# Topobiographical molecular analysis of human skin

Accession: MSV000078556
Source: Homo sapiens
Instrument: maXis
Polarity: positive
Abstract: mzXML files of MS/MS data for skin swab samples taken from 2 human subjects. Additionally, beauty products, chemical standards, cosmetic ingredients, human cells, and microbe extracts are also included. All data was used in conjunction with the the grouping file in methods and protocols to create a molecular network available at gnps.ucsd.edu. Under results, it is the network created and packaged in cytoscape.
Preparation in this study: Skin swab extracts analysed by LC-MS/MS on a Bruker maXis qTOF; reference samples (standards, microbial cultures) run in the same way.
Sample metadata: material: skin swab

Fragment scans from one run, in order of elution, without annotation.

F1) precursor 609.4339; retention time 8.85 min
Medium: 115.114 117.091 173.151 174.156 205.195 229.191 231.193 295.229 405.351 425.368 597.954 598.458 600.933. Large: 423.360 424.365 606.470 606.966 607.471.

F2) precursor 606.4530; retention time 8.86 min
Medium: 115.111 117.090 173.152 175.136 231.193 233.178 298.739 319.237 357.280 423.357 598.954 600.434 600.931 601.435 603.416 603.454. Large: 597.954 598.453.

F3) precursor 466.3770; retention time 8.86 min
Small: 102.064 107.964 119.049 133.067 154.098 195.126 289.100 422.353 424.428. Medium: 101.058 105.072 133.101 147.116 194.123 427.102 466.374. Large: 175.112 193.121.

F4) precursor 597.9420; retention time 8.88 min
Medium: 115.110 214.153 233.176 243.179 290.237 318.175 595.418. Large: 141.110 173.152 269.718 270.219 277.179 295.188 299.240 301.214 317.170 327.749 385.803.

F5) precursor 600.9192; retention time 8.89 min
Medium: 159.137 174.155 175.131 214.156 233.175 241.196 272.195 301.215 301.716 365.130 366.143. Large: 115.112 173.153 231.195 317.171 597.953 598.454 598.955.

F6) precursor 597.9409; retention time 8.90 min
Medium: 214.155 270.224 295.189 328.266 356.778. Large: 115.111 117.090 141.112 173.153 174.157 175.131 231.195 233.170 269.716 289.239 298.738 317.172 327.757.

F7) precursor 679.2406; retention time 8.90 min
Small: 337.034. Medium: 185.133 261.108 307.111 327.074 338.110 339.106 365.091 383.138 439.208 440.200 663.450 664.455 665.451 677.470. Large: 337.104 365.136 366.134.

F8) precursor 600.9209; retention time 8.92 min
Medium: 115.110 117.088 174.155 231.195 241.194 243.175 269.721 272.199 298.737 301.217 311.218 318.171 345.201. Large: 173.153 317.171 597.952 598.457 598.956.

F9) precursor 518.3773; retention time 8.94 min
Medium: 173.144 179.144 195.142 218.198 235.128 255.221 313.804 321.172 333.888 348.281 353.329 419.364 423.466 459.344 466.347 478.316. Large: 233.116 477.311.

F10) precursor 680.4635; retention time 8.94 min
Medium: 239.166 261.112 309.281 310.306 327.075 339.108 384.145 440.209 441.204 495.265 665.455. Large: 337.101 365.134 366.138 383.138 439.201 663.451 664.455.

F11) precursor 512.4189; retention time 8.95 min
Small: 99.044 101.061 105.071 113.060 121.099 129.054 133.101 151.111 165.126 177.089 194.122 195.138 290.789 466.380. Medium: 175.110 193.121 212.135. Large: 211.132.

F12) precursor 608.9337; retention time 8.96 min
Small: 117.090 231.195 233.174 269.716 298.736 311.222 327.760 599.454 601.435. Medium: 115.111 173.153 597.951 598.454 598.959 600.435 600.929. Large: 606.467 606.968.
